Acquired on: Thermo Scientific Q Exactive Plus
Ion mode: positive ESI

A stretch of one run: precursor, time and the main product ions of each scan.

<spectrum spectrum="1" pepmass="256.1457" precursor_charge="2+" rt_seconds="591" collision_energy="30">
<MZ>60.082 67.055 70.617 79.055 81.070 85.029 88.039 93.070 95.086 105.070 119.086 144.102 147.589 153.588 154.596 159.081 160.597 162.112 167.605 174.612 195.119 195.635</MZ>
<i>21 15 8 12 16 100 31 11 19 14 14 13 13 10 8 8 16 18 21 22 8 12</i>
</spectrum>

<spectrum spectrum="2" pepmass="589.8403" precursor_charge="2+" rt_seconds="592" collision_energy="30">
<MZ>87.044 89.060 97.425 102.068 103.039 103.075 117.054 117.091 124.081 131.070 133.086 147.065 155.099 175.060 177.112 199.126 205.107 219.087 221.138 229.652 464.217 465.224</MZ>
<i>48 100 7 8 31 4 4 7 4 15 69 5 4 4 27 5 8 6 10 4 10 7</i>
</spectrum>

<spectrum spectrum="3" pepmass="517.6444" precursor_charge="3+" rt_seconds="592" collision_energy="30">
<MZ>109.057 117.091 124.080 129.055 131.070 133.086 147.065 153.084 155.099 175.097 177.112 191.092 199.125 206.116 221.138 229.652 235.119 236.641 243.152 251.664 258.654 265.164</MZ>
<i>11 6 8 9 18 100 15 7 11 8 43 11 16 7 23 6 10 8 9 6 7 7</i>
</spectrum>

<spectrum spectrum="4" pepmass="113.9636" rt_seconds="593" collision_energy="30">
<MZ>63.108 90.639 97.426 102.290 105.685</MZ>
<i>26 22 100 25 26</i>
</spectrum>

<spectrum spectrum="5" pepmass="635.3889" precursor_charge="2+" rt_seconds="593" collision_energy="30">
<MZ>89.060 102.068 117.055 117.091 131.070 133.086 177.112 205.107 207.639 221.138 229.652 243.151 243.650 251.665 265.663 273.678 603.279 612.879 613.380 626.878 627.381 635.391</MZ>
<i>100 7 5 7 5 71 25 11 5 12 9 5 6 7 6 5 5 14 5 18 8 47</i>
</spectrum>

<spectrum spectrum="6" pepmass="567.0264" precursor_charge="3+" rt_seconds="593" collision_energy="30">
<MZ>117.091 124.081 131.070 133.086 146.094 155.099 177.112 199.125 207.639 221.139 229.652 243.151 251.665 265.165 270.841 273.678 283.176 555.678 556.013 561.353 561.689 562.018</MZ>
<i>6 10 7 100 6 11 47 16 6 27 12 12 12 9 7 10 6 10 7 14 11 5</i>
</spectrum>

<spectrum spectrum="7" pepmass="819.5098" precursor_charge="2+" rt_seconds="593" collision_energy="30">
<MZ>113.059 117.091 124.080 131.070 133.086 155.099 175.096 177.112 221.139 229.652 243.151 251.665 265.165 273.679 283.176 810.998 811.499 812.001 819.512 1224.752 1268.784 1356.834</MZ>
<i>5 9 6 7 100 5 6 42 15 11 6 10 7 8 6 38 33 11 95 5 5 5</i>
</spectrum>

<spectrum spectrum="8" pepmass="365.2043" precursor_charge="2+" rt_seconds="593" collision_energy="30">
<MZ>67.874 88.023 89.060 110.036 110.538 133.086 149.024 176.076 193.049 195.123 229.107 229.608 237.076 239.149 251.121 251.622 281.102 325.128 348.177 348.678 369.154 457.207</MZ>
<i>17 10 42 100 12 21 7 7 21 10 31 8 17 9 33 9 23 34 20 7 21 6</i>
</spectrum>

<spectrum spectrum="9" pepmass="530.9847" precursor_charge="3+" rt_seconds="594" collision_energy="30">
<MZ>117.091 124.081 129.055 131.070 133.086 146.094 147.065 155.099 168.107 175.097 177.112 191.091 199.125 221.139 221.641 229.651 235.118 243.152 250.141 251.666 265.164 283.174</MZ>
<i>6 14 6 14 100 8 6 13 6 9 53 5 20 31 4 5 5 16 5 5 8 5</i>
</spectrum>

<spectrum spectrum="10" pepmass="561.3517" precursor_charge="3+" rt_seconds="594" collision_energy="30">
<MZ>117.091 124.081 131.070 133.086 134.089 146.094 155.099 164.105 175.097 177.112 199.126 207.639 221.139 221.641 229.652 243.152 251.665 265.165 273.679 283.175 353.218 819.513</MZ>
<i>6 13 9 100 5 6 11 4 5 56 18 6 32 6 13 17 11 9 6 7 4 6</i>
</spectrum>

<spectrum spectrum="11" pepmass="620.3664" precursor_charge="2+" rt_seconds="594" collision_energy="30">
<MZ>87.044 89.060 103.039 117.055 117.091 131.071 133.086 147.065 177.112 191.092 205.108 221.139 237.077 243.650 265.663 331.165 359.160 597.860 602.848 603.350 611.849 620.368</MZ>
<i>57 100 67 7 9 12 62 16 20 9 15 11 10 11 10 9 8 7 11 9 8 89</i>
</spectrum>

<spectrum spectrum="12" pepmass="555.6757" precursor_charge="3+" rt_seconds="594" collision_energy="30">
<MZ>117.091 124.081 131.070 133.086 134.090 146.094 155.099 164.105 168.107 175.097 177.112 177.614 199.125 199.627 207.639 221.139 221.641 229.652 243.152 251.665 265.165 283.175</MZ>
<i>7 14 9 100 5 10 15 4 5 6 53 3 26 4 4 39 6 7 17 5 9 6</i>
</spectrum>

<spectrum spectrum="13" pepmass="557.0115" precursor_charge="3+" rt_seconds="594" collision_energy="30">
<MZ>117.091 124.081 129.055 131.070 133.086 134.089 147.065 155.099 175.097 177.112 191.091 199.125 221.139 229.652 243.152 251.665 265.165 539.658 539.992 545.334 545.667 546.002</MZ>
<i>8 13 13 18 100 7 14 9 12 47 9 16 26 10 14 10 7 14 10 20 16 9</i>
</spectrum>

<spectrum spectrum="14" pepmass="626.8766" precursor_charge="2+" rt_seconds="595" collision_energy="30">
<MZ>87.044 89.060 102.068 117.055 117.091 131.070 133.086 161.081 175.096 177.112 199.125 205.107 207.639 221.139 229.652 243.151 243.650 249.133 251.665 265.165 265.662 283.177</MZ>
<i>25 100 6 5 9 6 73 4 4 31 7 13 5 15 8 7 5 4 6 4 3 3</i>
</spectrum>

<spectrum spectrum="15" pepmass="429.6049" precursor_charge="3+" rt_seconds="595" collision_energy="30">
<MZ>89.060 102.068 117.055 117.091 124.081 131.070 133.086 134.089 155.099 177.112 199.126 205.108 221.139 221.640 229.652 243.152 243.650 251.665 265.664 283.175 408.922 635.390</MZ>
<i>100 16 8 6 10 6 93 6 9 42 15 12 28 6 8 11 9 7 7 6 12 12</i>
</spectrum>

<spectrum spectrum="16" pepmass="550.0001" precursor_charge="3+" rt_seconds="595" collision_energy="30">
<MZ>117.091 124.081 131.070 133.086 134.089 146.094 155.099 164.104 168.107 175.097 177.112 177.614 178.115 199.125 199.627 221.138 221.640 239.149 243.152 265.165 283.176 327.202</MZ>
<i>5 19 8 100 5 11 21 8 6 5 60 4 3 27 6 28 3 3 10 7 7 3</i>
</spectrum>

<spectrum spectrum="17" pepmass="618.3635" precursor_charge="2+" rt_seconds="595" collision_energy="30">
<MZ>87.044 89.060 90.063 102.068 111.073 117.055 117.091 124.081 131.070 133.086 146.094 155.099 164.104 175.097 177.112 199.125 199.626 205.107 221.138 243.151 265.165 283.175</MZ>
<i>28 100 3 15 3 3 8 9 6 77 3 11 3 4 40 18 4 7 22 9 4 5</i>
</spectrum>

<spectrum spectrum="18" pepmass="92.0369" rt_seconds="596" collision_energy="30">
<MZ>52.019 59.931 89.002</MZ>
<i>76 45 100</i>
</spectrum>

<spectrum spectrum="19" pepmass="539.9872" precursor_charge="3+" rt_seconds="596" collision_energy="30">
<MZ>113.059 117.091 124.081 129.055 131.070 133.086 146.094 153.083 155.099 164.105 168.107 175.096 177.112 197.110 199.125 219.123 221.139 221.640 229.652 243.152 265.164 283.174</MZ>
<i>4 8 19 22 17 100 12 10 12 4 8 17 61 5 23 5 27 4 5 12 5 7</i>
</spectrum>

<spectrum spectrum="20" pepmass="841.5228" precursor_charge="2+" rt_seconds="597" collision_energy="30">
<MZ>117.091 124.080 131.070 133.086 175.096 177.112 199.125 207.638 221.139 229.652 243.152 251.664 265.164 273.678 283.174 295.692 824.489 833.010 833.513 834.017 841.524 1268.776</MZ>
<i>7 4 7 86 6 36 5 5 17 7 4 9 4 4 5 6 4 36 35 11 100 4</i>
</spectrum>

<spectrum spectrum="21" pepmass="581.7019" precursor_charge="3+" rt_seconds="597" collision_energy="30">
<MZ>124.081 131.070 133.086 146.094 155.099 177.112 199.125 207.639 221.138 229.652 243.152 251.665 265.164 273.678 283.176 285.516 300.191 570.351 570.685 576.029 576.363 576.695</MZ>
<i>15 7 100 7 10 51 15 9 27 10 14 14 9 8 5 6 5 9 7 16 12 5</i>
</spectrum>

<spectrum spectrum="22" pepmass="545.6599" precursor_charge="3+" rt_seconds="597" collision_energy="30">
<MZ>117.091 124.081 129.055 131.070 133.086 146.094 147.065 155.099 168.107 175.097 177.112 191.091 199.125 207.639 221.138 229.653 239.148 243.152 265.165 273.678 283.176 529.359</MZ>
<i>12 16 9 13 100 9 5 8 5 8 51 7 21 5 31 7 6 13 7 5 7 7</i>
</spectrum>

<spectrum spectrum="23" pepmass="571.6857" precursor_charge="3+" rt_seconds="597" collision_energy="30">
<MZ>124.081 129.055 131.071 133.086 134.089 146.094 147.065 155.099 175.097 177.112 191.091 199.125 221.139 229.652 243.151 251.666 265.165 554.333 554.664 560.010 560.343 566.349</MZ>
<i>14 11 13 100 8 8 12 9 10 52 8 16 26 9 12 9 8 8 8 13 11 8</i>
</spectrum>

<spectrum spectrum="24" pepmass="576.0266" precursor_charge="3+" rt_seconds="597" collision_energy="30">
<MZ>124.081 131.070 133.086 146.094 155.099 164.105 175.096 177.112 199.126 207.639 221.139 221.641 229.652 243.151 251.665 265.165 270.840 273.678 283.175 285.516 353.218 841.523</MZ>
<i>11 8 100 6 7 4 5 54 16 7 25 4 10 13 7 8 4 7 6 4 4 6</i>
</spectrum>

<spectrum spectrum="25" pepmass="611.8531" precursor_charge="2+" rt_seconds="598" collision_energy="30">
<MZ>87.044 89.060 97.426 102.068 103.039 103.075 117.055 117.091 124.081 131.070 133.086 147.065 175.060 175.097 177.112 191.091 205.107 207.639 219.087 221.139 243.151 251.663</MZ>
<i>40 100 8 5 43 4 5 8 4 9 65 6 4 7 20 4 9 4 7 10 6 4</i>
</spectrum>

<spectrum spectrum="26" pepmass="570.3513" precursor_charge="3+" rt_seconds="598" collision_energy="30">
<MZ>124.081 131.070 133.086 134.089 146.094 155.099 164.105 168.107 175.096 177.112 199.125 199.627 207.639 221.139 221.640 229.652 243.152 251.665 265.165 283.175 353.217 397.244</MZ>
<i>16 8 100 5 7 14 5 3 6 56 20 6 4 37 5 4 15 4 7 7 4 3</i>
</spectrum>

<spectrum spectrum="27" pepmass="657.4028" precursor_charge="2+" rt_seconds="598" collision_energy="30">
<MZ>102.067 117.091 124.081 131.070 133.086 161.081 177.112 199.125 205.107 207.638 221.138 229.652 243.152 243.650 251.665 265.662 273.678 634.893 635.397 648.890 649.393 657.403</MZ>
<i>8 11 7 8 100 6 34 7 19 6 15 14 7 11 13 8 10 16 7 30 13 86</i>
</spectrum>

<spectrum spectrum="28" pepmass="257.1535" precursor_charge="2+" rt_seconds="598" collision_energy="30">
<MZ>55.055 60.081 67.055 68.040 79.055 81.070 85.029 88.039 91.054 93.070 95.085 97.426 107.086 109.101 144.102 148.597 155.605 161.604 162.112 168.612 175.620 196.644</MZ>
<i>8 35 13 28 15 21 100 34 8 16 22 15 8 9 17 22 16 19 15 40 17 16</i>
</spectrum>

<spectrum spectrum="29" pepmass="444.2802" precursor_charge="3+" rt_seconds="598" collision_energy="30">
<MZ>102.068 117.091 124.080 133.086 134.089 146.094 155.099 177.112 199.126 205.107 221.138 221.640 229.652 243.152 243.651 251.665 265.165 283.175 423.599 423.933 547.343 657.401</MZ>
<i>14 10 12 100 7 8 9 48 19 18 27 9 9 12 9 9 8 8 13 13 8 8</i>
</spectrum>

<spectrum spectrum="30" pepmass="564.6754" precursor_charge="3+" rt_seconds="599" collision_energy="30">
<MZ>117.091 124.081 131.070 133.086 134.089 146.094 155.099 155.601 164.104 168.107 175.096 177.112 178.116 199.125 199.627 221.138 221.640 239.149 243.151 265.165 283.175 327.200</MZ>
<i>6 20 7 100 4 10 18 3 7 4 5 65 3 31 6 30 6 3 8 5 7 4</i>
</spectrum>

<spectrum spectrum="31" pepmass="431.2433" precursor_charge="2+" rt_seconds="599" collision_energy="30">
<MZ>68.267 73.029 87.044 89.060 102.067 110.036 133.086 149.023 177.112 193.050 194.052 221.138 237.076 238.079 281.102 414.230 422.730 591.361 608.386 635.387 652.410 653.410</MZ>
<i>3 4 7 37 2 3 22 32 6 100 9 3 35 3 4 2 3 2 2 6 7 3</i>
</spectrum>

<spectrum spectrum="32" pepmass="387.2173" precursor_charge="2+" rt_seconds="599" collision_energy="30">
<MZ>88.023 89.060 97.427 110.036 110.538 133.086 149.024 176.075 193.050 195.123 237.076 251.120 273.133 273.635 281.102 281.647 282.105 295.146 325.128 369.155 370.193 413.181</MZ>
<i>13 45 4 100 10 15 10 6 21 7 11 10 37 10 22 5 4 13 21 19 11 9</i>
</spectrum>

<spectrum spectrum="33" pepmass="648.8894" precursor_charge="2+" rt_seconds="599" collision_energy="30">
<MZ>102.068 117.055 117.091 124.081 131.070 133.086 134.090 177.112 199.126 205.107 207.639 221.139 221.639 229.652 243.152 243.649 249.133 251.665 265.164 265.662 273.678 283.174</MZ>
<i>8 8 10 6 9 100 5 44 10 22 7 25 5 10 7 9 6 10 5 8 5 6</i>
</spectrum>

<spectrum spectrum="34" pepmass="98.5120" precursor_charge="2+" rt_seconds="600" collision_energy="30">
<MZ>52.145 53.039 55.055 57.576 57.935 59.087 63.056 70.066 72.938 73.993 79.055 80.189 81.070 87.004 88.004 96.009 113.964 131.974 134.397 158.893 160.711 171.711</MZ>
<i>8 7 11 6 15 7 6 12 21 6 32 6 100 31 11 9 18 9 6 8 7 6</i>
</spectrum>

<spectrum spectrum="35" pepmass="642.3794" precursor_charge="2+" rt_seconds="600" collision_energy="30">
<MZ>89.060 97.423 102.068 103.039 117.054 117.091 131.070 133.086 134.089 147.065 161.081 177.112 205.107 221.138 243.650 265.663 619.871 624.860 625.365 633.867 634.371 642.380</MZ>
<i>84 5 7 65 6 8 11 68 6 12 6 25 12 7 5 10 8 11 5 14 8 100</i>
</spectrum>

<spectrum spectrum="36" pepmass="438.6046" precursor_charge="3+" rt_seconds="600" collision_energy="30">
<MZ>102.067 117.054 117.091 124.081 131.070 133.086 134.089 146.094 155.099 168.107 175.096 177.112 193.049 199.125 205.107 221.138 221.639 229.651 243.151 265.164 283.175 591.360</MZ>
<i>21 4 5 12 6 100 4 8 10 6 5 40 5 16 11 21 4 5 11 7 5 4</i>
</spectrum>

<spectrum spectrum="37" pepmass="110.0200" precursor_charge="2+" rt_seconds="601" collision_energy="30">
<MZ>55.941 60.780 63.835 67.798 91.496 97.424 121.906 146.312</MZ>
<i>9 8 9 100 9 49 10 9</i>
</spectrum>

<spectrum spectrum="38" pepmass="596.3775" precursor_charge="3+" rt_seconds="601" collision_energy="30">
<MZ>124.081 131.070 133.086 146.094 155.099 177.112 199.125 207.639 221.139 229.652 243.152 251.664 265.164 270.839 273.678 283.175 300.190 585.026 590.703 591.037 731.461 775.481</MZ>
<i>14 8 100 5 10 51 16 9 29 17 12 14 7 6 11 6 6 9 22 14 6 6</i>
</spectrum>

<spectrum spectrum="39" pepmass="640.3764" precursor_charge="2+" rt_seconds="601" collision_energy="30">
<MZ>89.060 90.063 102.067 117.055 117.091 124.081 131.070 133.086 134.089 146.094 155.099 164.105 168.107 175.096 177.112 199.125 199.627 205.107 221.139 243.152 283.175 327.201</MZ>
<i>100 4 18 4 8 12 9 98 4 6 16 5 4 7 53 27 4 9 29 13 5 4</i>
</spectrum>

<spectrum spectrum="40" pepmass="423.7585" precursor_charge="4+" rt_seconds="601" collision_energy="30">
<MZ>124.081 131.070 133.086 134.089 146.094 149.023 150.027 155.099 164.104 168.107 177.112 193.050 194.053 199.125 221.138 237.076 238.079 239.081 243.151 283.175 591.363 592.361</MZ>
<i>16 6 100 7 11 21 6 14 6 5 47 53 20 12 20 46 25 5 5 6 5 6</i>
</spectrum>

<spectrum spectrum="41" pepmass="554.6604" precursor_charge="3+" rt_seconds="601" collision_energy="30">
<MZ>117.091 124.081 129.055 131.070 133.086 134.089 146.094 147.065 153.083 155.099 164.105 168.107 175.097 177.112 199.125 206.115 219.123 221.139 239.150 243.151 265.165 283.175</MZ>
<i>6 17 10 14 100 4 11 5 4 16 5 5 9 57 22 6 4 25 4 7 5 5</i>
</spectrum>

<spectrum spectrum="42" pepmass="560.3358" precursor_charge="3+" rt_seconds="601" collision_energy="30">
<MZ>117.091 124.081 129.055 131.070 133.086 146.094 147.065 155.099 168.107 175.096 177.112 191.091 199.125 221.138 221.640 228.128 229.652 235.117 243.151 265.165 283.174 327.202</MZ>
<i>7 14 9 15 100 7 6 11 6 9 51 5 20 33 5 5 5 7 15 7 7 5</i>
</spectrum>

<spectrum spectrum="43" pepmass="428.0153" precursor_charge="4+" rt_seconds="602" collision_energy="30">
<MZ>124.080 124.582 131.070 133.086 146.094 155.099 168.107 175.097 177.112 178.115 199.126 199.626 219.124 221.138 221.640 243.151 265.164 283.177 353.218 398.089 411.259 503.311</MZ>
<i>27 5 8 100 15 19 5 7 62 4 23 5 5 26 5 9 4 6 4 4 8 6</i>
</spectrum>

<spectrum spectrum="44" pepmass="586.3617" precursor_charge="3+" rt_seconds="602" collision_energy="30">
<MZ>124.081 129.055 131.070 133.086 146.094 147.065 155.099 175.097 177.112 191.091 199.125 221.138 229.652 243.152 251.665 265.165 273.678 569.008 574.684 575.018 575.348 586.362</MZ>
<i>13 12 16 100 8 14 8 13 49 9 11 23 9 7 10 7 8 6 15 16 8 16</i>
</spectrum>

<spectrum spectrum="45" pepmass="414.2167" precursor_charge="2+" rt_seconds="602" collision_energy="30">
<MZ>73.029 87.044 88.023 89.060 90.063 110.036 126.022 131.071 133.086 149.023 150.026 151.076 177.112 191.107 193.049 194.053 237.076 238.079 281.103 309.097</MZ>
<i>5 12 4 61 3 13 5 3 36 35 2 12 15 3 79 8 100 11 4 2</i>
</spectrum>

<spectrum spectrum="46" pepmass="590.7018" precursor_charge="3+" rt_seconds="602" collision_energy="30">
<MZ>124.081 131.070 133.086 134.089 146.094 155.099 175.097 177.112 199.125 207.639 221.139 229.652 243.151 251.665 265.164 270.840 273.678 283.175 285.516 295.692 343.166 353.217</MZ>
<i>10 7 100 5 5 10 5 51 19 8 33 12 13 11 9 5 8 7 5 4 16 4</i>
</spectrum>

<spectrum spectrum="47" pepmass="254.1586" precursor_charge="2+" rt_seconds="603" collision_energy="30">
<MZ>57.070 58.996 60.081 69.071 71.086 81.070 85.029 85.101 86.990 95.086 105.000 109.101 142.596 145.050 162.112 288.181 302.196 316.211 330.227 331.231 386.290 387.293</MZ>
<i>55 51 17 6 24 8 100 6 82 10 62 6 10 11 14 13 13 27 34 7 71 15</i>
</spectrum>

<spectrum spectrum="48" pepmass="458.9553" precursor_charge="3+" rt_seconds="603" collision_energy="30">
<MZ>97.426 102.067 117.091 124.081 131.070 133.086 134.089 155.099 177.112 199.125 205.107 221.139 229.652 237.076 243.151 243.651 251.665 265.165 438.273 438.608 591.363 679.411</MZ>
<i>5 18 7 12 8 100 6 9 44 14 12 23 8 10 11 7 6 7 14 10 5 6</i>
</spectrum>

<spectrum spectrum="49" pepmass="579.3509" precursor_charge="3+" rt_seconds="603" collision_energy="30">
<MZ>124.081 131.070 133.086 134.089 146.094 155.099 164.104 168.107 175.096 177.112 177.614 178.116 190.120 199.125 199.627 221.139 221.641 239.149 243.152 265.165 283.175 327.202</MZ>
<i>20 7 100 5 11 21 7 7 5 66 4 3 3 29 4 32 4 4 10 6 8 3</i>
</spectrum>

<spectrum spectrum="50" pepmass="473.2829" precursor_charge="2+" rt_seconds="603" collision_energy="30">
<MZ>68.026 73.029 73.065 74.032 80.055 87.044 89.060 102.067 117.055 133.086 177.112 205.107 221.138 243.151 243.651 428.262 428.765 436.775 437.279 450.772 473.283</MZ>
<i>3 100 2 3 2 8 34 3 3 20 8 5 3 2 3 7 3 7 2 4 12</i>
</spectrum>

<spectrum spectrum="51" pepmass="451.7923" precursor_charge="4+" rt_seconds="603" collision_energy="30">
<MZ>131.070 133.086 134.089 146.094 155.099 156.077 168.107 177.112 193.049 199.126 207.640 221.139 229.652 237.076 243.152 251.665 265.165 283.175 327.202 406.307 453.316 591.360</MZ>
<i>7 100 5 11 16 9 8 56 16 20 5 32 12 11 13 8 13 5 5 11 6 5</i>
</spectrum>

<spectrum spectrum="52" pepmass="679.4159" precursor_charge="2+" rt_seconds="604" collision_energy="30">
<MZ>102.068 117.055 117.091 124.080 131.070 133.086 175.097 177.112 205.107 207.639 221.139 229.652 243.649 249.133 251.665 265.662 273.678 656.906 657.409 670.904 671.405 679.417</MZ>
<i>8 8 13 5 9 100 5 36 17 6 15 10 10 6 9 9 8 13 8 27 13 99</i>
</spectrum>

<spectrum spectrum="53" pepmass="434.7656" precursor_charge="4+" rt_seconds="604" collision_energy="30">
<MZ>124.081 131.070 133.086 134.089 146.094 155.099 164.105 168.107 175.097 175.612 177.112 177.614 199.125 199.627 221.139 243.152 265.165 277.217 283.176 327.202 398.237 416.245</MZ>
<i>22 6 100 6 15 18 7 8 4 3 54 4 20 4 20 4 4 4 6 4 5 7</i>
</spectrum>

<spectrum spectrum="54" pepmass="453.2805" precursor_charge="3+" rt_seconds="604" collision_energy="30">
<MZ>102.068 110.036 124.081 131.070 133.086 134.089 146.094 149.024 155.099 177.112 193.050 194.053 199.125 205.107 221.139 237.076 238.079 243.152 444.744 635.384 652.411 696.440</MZ>
<i>13 7 8 5 79 5 5 29 6 37 100 8 14 7 16 66 8 6 5 6 9 10</i>
</spectrum>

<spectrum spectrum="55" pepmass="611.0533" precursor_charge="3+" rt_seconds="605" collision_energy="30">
<MZ>131.070 133.086 146.094 155.099 177.112 199.125 207.639 221.139 229.652 243.152 251.665 265.164 273.678 285.515 295.692 599.703 600.038 605.380 605.713 606.050 611.053 753.475</MZ>
<i>8 100 9 10 47 19 6 27 13 12 11 6 10 6 9 10 7 26 17 6 13 7</i>
</spectrum>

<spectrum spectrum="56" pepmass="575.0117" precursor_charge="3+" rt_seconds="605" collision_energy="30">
<MZ>124.081 129.055 131.070 133.086 134.089 146.094 147.065 155.099 164.104 167.070 175.096 177.112 191.092 199.125 207.639 221.139 228.128 229.652 235.118 243.152 265.165 283.176</MZ>
<i>13 8 15 100 5 7 7 12 5 5 9 59 6 20 6 32 5 6 5 15 8 7</i>
</spectrum>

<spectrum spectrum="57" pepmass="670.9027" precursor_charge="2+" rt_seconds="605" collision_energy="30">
<MZ>102.068 113.060 117.054 117.091 124.081 131.070 133.086 161.081 175.097 177.112 199.125 205.107 207.639 221.139 229.652 243.152 243.650 249.134 251.665 265.663 273.678 283.175</MZ>
<i>9 5 7 11 6 9 100 5 5 38 10 19 7 20 11 6 11 6 10 6 5 5</i>
</spectrum>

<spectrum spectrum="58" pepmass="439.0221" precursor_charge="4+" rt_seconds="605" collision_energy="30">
<MZ>124.081 131.070 133.086 134.089 146.093 155.099 168.107 175.612 177.112 177.614 178.115 193.049 199.125 199.628 221.139 221.640 237.076 243.152 265.164 283.175 293.211 309.190</MZ>
<i>15 6 100 6 11 12 6 4 57 5 6 12 21 7 32 7 7 16 6 7 4 5</i>
</spectrum>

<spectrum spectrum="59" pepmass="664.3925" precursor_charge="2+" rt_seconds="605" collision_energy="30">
<MZ>102.068 103.039 113.060 117.055 117.091 131.070 133.086 147.066 161.082 175.060 177.112 191.092 205.107 221.138 235.118 243.650 251.665 265.662 641.882 655.881 656.383 664.394</MZ>
<i>5 60 5 7 9 14 75 7 6 7 26 5 13 9 5 4 5 6 8 15 8 100</i>
</spectrum>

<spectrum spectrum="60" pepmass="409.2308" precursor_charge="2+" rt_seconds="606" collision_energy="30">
<MZ>88.023 89.060 110.036 110.538 133.086 149.024 176.075 193.050 195.123 237.075 273.133 281.102 295.147 295.648 303.660 317.160 317.662 325.129 325.674 369.155 392.204 413.181</MZ>
<i>15 38 100 10 16 7 4 15 5 10 10 16 31 10 5 19 6 14 8 14 9 8</i>
</spectrum>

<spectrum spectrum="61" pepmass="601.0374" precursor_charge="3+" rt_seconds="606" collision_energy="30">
<MZ>124.081 129.055 131.070 133.086 134.089 147.065 155.099 175.097 177.112 191.092 199.125 221.139 229.652 243.152 251.665 273.678 583.684 589.360 589.694 590.027 595.363 601.039</MZ>
<i>11 8 15 100 8 12 9 10 50 10 15 25 12 10 9 9 11 20 19 10 8 12</i>
</spectrum>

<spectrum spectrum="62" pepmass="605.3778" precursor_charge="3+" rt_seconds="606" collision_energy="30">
<MZ>131.070 133.086 134.089 146.094 155.099 164.105 175.097 177.112 199.126 207.639 221.139 221.640 229.652 243.152 251.665 265.165 270.840 273.678 283.175 295.692 309.192 353.217</MZ>
<i>8 100 5 6 10 4 5 52 17 8 33 5 14 14 12 11 6 7 7 5 5 5</i>
</spectrum>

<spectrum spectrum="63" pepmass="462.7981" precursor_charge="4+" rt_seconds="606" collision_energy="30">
<MZ>131.070 133.086 146.094 155.099 164.104 168.107 175.096 177.112 199.125 207.639 221.139 221.640 229.652 243.152 251.665 265.165 270.840 273.679 283.175 285.516 446.363 591.363</MZ>
<i>5 100 10 14 7 8 6 66 25 7 36 5 11 18 9 13 8 7 8 6 10 6</i>
</spectrum>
